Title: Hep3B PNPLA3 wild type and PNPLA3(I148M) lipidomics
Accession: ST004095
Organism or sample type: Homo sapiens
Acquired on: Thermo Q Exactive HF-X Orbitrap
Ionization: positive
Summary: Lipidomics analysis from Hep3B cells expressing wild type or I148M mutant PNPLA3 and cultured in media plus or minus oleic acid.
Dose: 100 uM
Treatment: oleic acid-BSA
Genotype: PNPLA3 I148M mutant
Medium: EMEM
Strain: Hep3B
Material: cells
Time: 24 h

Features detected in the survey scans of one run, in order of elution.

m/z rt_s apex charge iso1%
690.603 973 7.9e5 - -
707.606 974 1.9e6 - -
742.634 974 1.3e6 1 69
794.641 974 6.0e5 1 58
669.543 975 9.1e5 1 48
648.628 975 9.1e5 - -
664.587 975 7.1e5 - -
792.671 979 7.4e6 1 65
797.626 979 4.7e6 1 51
819.684 979 2.3e6 1 62
813.598 979 1.5e6 1 29
837.679 979 1.5e6 1 42
747.664 979 6.4e5 - -
766.656 980 4.5e6 1 54
729.660 980 2.8e6 - -
771.611 980 2.7e6 1 56
590.587 980 2.1e6 1 48
608.598 980 2.1e6 1 55
630.579 980 2.0e6 1 40
493.389 980 1.1e6 1 34
660.629 980 7.2e5 1 43
986.885 980 6.5e5 - -
642.619 980 6.1e5 1 36
682.612 980 6.1e5 - -
980.278 980 6.5e6 1 91
1027.912 980 1.3e6 1 75
1007.289 980 9.1e5 1 98
857.684 980 7.7e5 1 64
739.572 980 6.7e5 - -
879.740 980 5.9e5 - -
760.693 980 5.9e5 - -
800.615 982 1.2e6 - -
508.545 982 8.8e5 1 51
740.639 982 7.4e5 1 45
831.667 982 6.6e5 - -
572.577 982 6.6e5 1 48
721.576 984 7.0e5 1 64
961.831 984 5.2e5 1 58
939.849 985 3.6e6 1 69
990.745 985 1.4e6 1 55
956.874 985 8.2e5 1 71
716.619 985 8.0e5 - -
661.517 986 4.5e6 1 51
647.549 986 1.7e6 1 17
852.644 986 1.5e6 1 40
815.636 986 1.1e6 - -
841.715 986 9.7e5 1 73
313.273 987 5.7e6 1 20
274.274 987 2.6e6 - -
623.560 987 7.8e5 - -
1310.087 987 7.7e5 1 89
919.880 987 7.4e5 1 58
703.654 987 7.1e5 - -
1177.828 987 7.1e5 - -
1153.829 988 7.7e6 1 67
1158.784 988 3.8e6 1 65
1289.157 988 2.6e6 1 107
632.633 988 2.1e6 1 43
526.431 988 1.9e6 - -
1118.792 988 1.7e6 1 79
1315.172 989 5.1e6 1 91
649.576 989 3.7e6 1 40
832.621 989 1.7e6 1 59
1336.102 989 9.8e5 1 110
1000.763 989 6.3e5 1 49
739.544 989 6.1e5 1 37
293.284 989 5.5e5 - -
827.700 990 6.5e6 1 57
648.628 990 3.1e6 1 33
693.614 990 1.8e6 1 32
684.612 990 1.3e6 - -
722.629 990 7.1e5 1 39
630.618 991 2.0e6 1 47
1000.902 991 7.4e5 - -
1305.162 991 5.4e5 - -
798.681 992 5.3e6 1 48
614.572 992 4.8e6 1 42
780.671 992 1.6e6 1 48
820.662 992 1.0e6 1 59
1216.065 992 8.9e5 1 92
616.603 992 6.8e6 1 49
619.527 992 4.1e6 1 45
1242.081 992 3.2e6 1 91
656.595 992 2.7e6 - -
790.687 992 2.6e6 1 25
579.535 992 1.9e6 1 42
1263.141 992 1.3e6 1 88
635.501 992 1.1e6 1 42
830.708 992 9.9e5 1 60
1237.125 992 7.7e5 1 94
678.650 992 6.1e5 - -
1279.148 992 6.0e5 1 97
605.550 993 7.2e6 1 41
661.517 993 5.6e6 1 45
1268.096 993 5.5e6 1 87
965.864 993 7.7e5 1 71
1284.071 993 5.4e5 1 83
352.246 994 8.2e5 - -
732.590 995 7.7e5 1 53
826.631 997 9.4e5 1 51
758.606 998 1.7e6 1 48
697.574 998 1.2e6 1 53
692.618 999 1.7e6 1 47
580.602 1000 2.4e6 1 40
654.639 1001 7.3e5 1 53
684.651 1001 5.6e5 - -
1296.251 1002 4.0e6 1 94
612.608 1002 3.7e6 1 56
264.268 1002 1.2e6 - -
1302.245 1002 1.1e6 1 94
1280.256 1002 7.0e5 1 121
600.608 1002 6.3e5 - -
974.750 1003 4.8e6 1 65
686.585 1003 4.4e6 1 49
654.612 1003 1.9e6 1 46
676.671 1003 1.5e6 1 56
706.681 1003 7.7e5 - -
707.703 1003 7.2e5 1 55
996.732 1003 5.8e5 1 42
214.469 1003 5.8e5 - -
777.780 1003 5.7e5 - -
856.678 1003 5.3e5 1 56
822.680 1004 5.6e5 - -
808.621 1005 1.7e6 1 53
838.631 1005 1.4e6 1 52
947.911 1006 3.9e6 1 67
1011.917 1006 2.8e6 1 85
989.862 1006 2.0e6 1 77
823.666 1006 1.6e6 - -
1028.916 1006 9.9e5 1 42
1006.860 1006 7.7e5 - -
1026.949 1006 6.1e5 - -
810.683 1006 5.8e5 - -
760.620 1008 5.6e5 1 37
824.669 1009 8.2e5 - -
707.491 1010 6.8e5 - -
628.599 1011 2.4e6 1 44
650.656 1011 1.6e6 1 50
838.713 1011 1.1e6 1 49
1027.911 1012 1.2e6 - -
634.613 1012 5.8e5 1 48
666.652 1013 4.1e6 1 45
660.569 1013 1.7e6 1 42
1266.201 1013 9.1e5 1 91
586.592 1013 6.8e5 1 53
674.645 1014 1.4e6 1 56
696.626 1014 1.1e6 1 48
802.634 1014 1.1e6 - -
656.634 1014 1.0e6 1 52
697.661 1014 7.3e5 1 49
714.690 1014 5.7e5 1 69
1103.808 1015 6.9e5 - -
1054.297 1017 3.1e6 1 101
850.629 1017 8.9e5 1 55
1102.804 1018 8.2e5 - -
745.656 1019 6.5e6 1 46
820.703 1019 1.0e6 1 75
636.629 1019 8.3e5 - -
800.651 1020 1.0e6 - -
825.657 1020 7.3e5 - -
826.667 1020 6.6e5 - -
708.610 1022 1.7e6 1 37
751.564 1022 6.2e5 1 49
876.646 1023 1.5e6 1 62
834.679 1024 4.9e6 1 53
794.687 1024 4.4e6 1 50
724.605 1025 2.4e6 - -
876.684 1025 1.3e6 1 53
654.638 1025 8.1e5 1 59
692.666 1027 6.1e6 1 44
686.585 1027 2.0e6 1 50
1318.233 1027 1.2e6 1 87
612.608 1027 1.0e6 1 43
802.632 1028 6.3e6 1 49
824.614 1028 5.6e5 1 45
383.331 1028 5.2e5 - -
1028.789 1032 1.5e6 1 52
662.644 1034 1.4e6 - -
644.634 1034 1.3e6 1 46
727.564 1034 8.6e5 1 51
820.703 1034 8.3e5 - -
624.628 1035 9.2e5 1 47
852.647 1037 7.2e6 1 57
844.679 1037 5.3e6 1 56
776.652 1037 2.2e6 1 55
821.706 1037 7.5e5 1 36
650.642 1038 9.0e5 1 54
794.685 1038 7.8e5 1 67
698.608 1038 6.4e5 - -
802.671 1039 1.8e6 1 55
822.554 1039 5.6e5 - -
808.930 1039 5.5e5 - -
892.675 1039 5.4e5 1 56
984.905 1040 4.5e6 1 85
989.861 1040 3.9e6 1 69
1025.932 1040 8.4e5 - -
905.670 1040 6.5e5 1 57
947.911 1041 6.0e6 1 64
1011.917 1041 5.7e6 1 76
802.631 1041 3.8e6 1 49
852.684 1041 2.8e6 1 54
1026.947 1041 1.2e6 - -
384.325 1041 7.9e5 - -
991.950 1041 5.6e5 1 63
369.351 1042 1.4e6 1 32
703.568 1042 9.1e5 1 57
701.548 1042 7.8e5 - -
815.771 1042 7.5e5 1 56
1164.833 1043 8.5e5 1 71
819.712 1043 6.1e5 - -
696.592 1043 5.7e5 1 50
879.702 1043 5.2e5 - -
620.633 1044 3.6e6 1 49
699.604 1044 1.8e6 - -
642.615 1044 6.9e5 - -
680.666 1045 2.2e6 - -
878.699 1045 7.9e5 - -
854.694 1045 5.6e5 - -
828.645 1046 7.9e5 1 54
1128.315 1047 1.5e6 1 112
269.226 1047 1.1e6 1 17
624.628 1047 6.2e5 1 56
1283.157 1049 6.9e6 1 97
668.618 1049 3.1e6 1 55
673.574 1049 2.3e6 1 51
1310.168 1049 2.3e6 1 101
395.352 1049 2.0e6 1 27
1288.112 1049 1.9e6 1 96
1325.197 1049 6.6e5 1 66
633.581 1049 5.8e5 1 41
313.274 1049 5.3e5 - -
699.589 1050 5.7e6 1 48
1246.162 1050 2.7e6 1 97
715.563 1050 1.9e6 1 40
339.289 1050 1.4e6 1 25
818.662 1050 9.1e5 1 49
600.607 1050 7.2e5 1 57
1376.192 1050 5.6e5 1 91
659.596 1051 1.3e6 1 52
834.717 1051 1.1e6 1 63
860.733 1052 9.6e5 1 73
725.609 1052 8.7e5 1 30
720.651 1052 7.1e5 1 54
840.678 1052 5.4e5 - -
865.689 1053 7.4e5 1 82
886.748 1053 6.8e5 1 87
995.911 1054 8.3e5 1 65
891.704 1054 5.8e5 1 46
724.659 1054 5.3e5 - -
656.631 1055 1.6e6 1 46
678.687 1055 1.2e6 1 42
810.718 1055 6.3e5 1 53
647.559 1056 7.8e5 1 44
822.673 1057 2.8e6 - -
673.574 1057 1.4e6 1 47
662.644 1057 7.8e5 - -
644.634 1057 6.5e5 - -
816.650 1058 9.2e5 1 52
854.657 1058 5.4e5 1 79
698.642 1061 2.5e6 1 47
658.649 1061 2.2e6 1 51
676.660 1062 3.4e6 1 50
823.677 1062 1.6e6 - -
720.697 1062 6.5e5 1 36
630.616 1063 1.1e6 1 42
608.634 1064 5.2e6 1 49
652.673 1064 5.7e5 1 54
736.645 1067 6.8e5 1 50
1030.804 1069 1.8e6 1 65
271.151 1069 1.3e6 1 12
1056.820 1070 5.6e6 1 68
1061.776 1070 8.0e5 1 68
339.289 1070 7.0e5 1 29
603.534 1071 1.6e6 1 44
856.677 1072 1.2e6 1 51
656.629 1073 1.8e6 1 44
867.704 1073 1.6e6 1 47
678.687 1073 1.5e6 1 51
1203.335 1073 1.2e6 1 101
577.519 1073 1.1e6 1 43
1300.282 1073 1.1e6 1 85
1202.335 1073 1.0e6 - -
383.331 1073 8.7e5 - -
912.765 1073 7.8e5 1 76
760.692 1073 6.8e5 - -
696.592 1073 5.4e5 1 44
694.682 1074 7.2e6 1 44
862.749 1074 2.9e6 1 74
829.717 1074 2.7e6 - -
836.733 1074 2.6e6 1 55
688.601 1074 2.6e6 1 43
1322.264 1074 2.1e6 1 82
614.623 1074 2.0e6 1 39
889.763 1074 1.1e6 - -
841.683 1074 8.6e5 1 57
264.268 1074 6.9e5 - -
830.719 1077 1.5e6 - -
834.718 1077 8.0e5 1 67
808.702 1077 5.7e5 1 52
735.569 1078 1.2e6 1 46
762.660 1080 9.4e5 1 47
721.580 1080 7.4e5 1 49
838.692 1082 1.5e6 1 50
843.648 1082 6.0e5 - -
830.663 1084 6.5e6 1 52
852.645 1085 5.9e5 1 46
995.911 1087 1.2e6 1 81
888.765 1088 1.5e6 - -
938.781 1088 1.1e6 - -
914.723 1089 1.2e6 1 56
795.628 1090 5.9e6 1 61
839.663 1090 3.6e6 1 61
817.610 1090 3.6e6 1 59
622.650 1090 1.6e6 1 46
833.584 1090 1.1e6 1 63
711.569 1091 1.3e6 1 51
652.660 1091 9.1e5 1 44
1388.959 1091 8.1e5 1 100
868.676 1091 7.4e5 - -
854.698 1091 5.5e5 1 80
890.780 1092 6.2e6 1 75
895.735 1092 3.4e6 1 53
917.793 1092 2.1e6 1 48
855.744 1092 9.4e5 1 65
911.708 1092 7.3e5 1 59
573.487 1092 7.3e5 1 38
864.764 1093 4.3e6 1 62
940.739 1093 3.4e6 1 72
869.720 1093 2.5e6 1 58
945.694 1093 1.1e6 1 53
885.694 1093 6.6e5 1 58
864.707 1094 3.5e6 1 63
838.749 1094 1.5e6 1 64
869.664 1094 1.2e6 1 48
843.705 1094 1.0e6 1 46
1276.353 1094 8.3e5 1 103
789.679 1096 1.2e6 1 35
793.632 1096 6.4e5 1 60
964.796 1098 2.3e6 1 83
938.780 1098 1.7e6 1 76
940.795 1098 1.5e6 - -
969.752 1098 1.2e6 1 52
943.736 1098 8.3e5 1 65
788.676 1099 2.0e6 - -
888.764 1099 1.4e6 - -
1464.990 1099 5.5e5 1 82
1414.974 1100 2.3e6 1 92
664.662 1100 1.5e6 - -
646.650 1100 1.1e6 1 55
696.650 1101 2.0e6 1 55
722.665 1102 7.3e6 1 48
727.620 1102 3.1e6 1 54
712.645 1102 1.9e6 1 59
423.383 1102 1.6e6 1 37
339.289 1102 1.2e6 1 20
688.633 1102 7.9e5 1 32
759.591 1102 5.6e5 - -
652.660 1103 1.1e6 1 35
738.660 1104 6.1e6 1 55
895.679 1104 6.7e5 1 55
866.779 1104 3.4e6 1 60
940.740 1104 3.0e6 1 68
890.723 1104 2.7e6 1 62
871.736 1104 1.9e6 1 45
743.617 1104 1.5e6 1 59
934.805 1104 1.0e6 1 66
549.487 1104 8.6e5 1 43
898.761 1104 6.5e5 - -
945.698 1104 6.1e5 1 72
1440.990 1105 3.6e6 1 90
369.351 1105 1.7e6 - -
687.572 1105 7.7e5 1 53
883.775 1105 7.4e5 1 60
662.681 1105 6.7e5 - -
908.789 1105 6.7e5 1 54
1084.851 1105 5.8e5 1 69
493.425 1105 5.3e5 1 48
769.631 1106 2.8e6 1 62
916.739 1106 2.5e6 1 67
921.695 1107 7.1e5 1 67
971.710 1108 1.8e6 1 73
993.768 1108 1.1e6 1 81
987.683 1108 7.1e5 1 78
605.550 1109 1.0e6 1 37
1058.836 1110 2.7e6 1 67
865.709 1110 1.1e6 - -
964.796 1110 1.1e6 1 88
878.724 1110 8.5e5 1 64
861.637 1110 7.4e5 1 67
814.692 1111 7.0e6 - -
1467.006 1111 3.1e6 1 84
830.698 1111 1.7e6 1 52
887.690 1111 1.7e6 1 78
898.722 1111 1.6e6 1 68
903.662 1111 1.5e6 1 68
819.647 1111 1.1e6 1 61
696.650 1111 9.3e5 1 69
776.749 1111 8.6e5 1 49
940.796 1112 3.7e6 1 76
804.682 1112 2.0e6 1 53
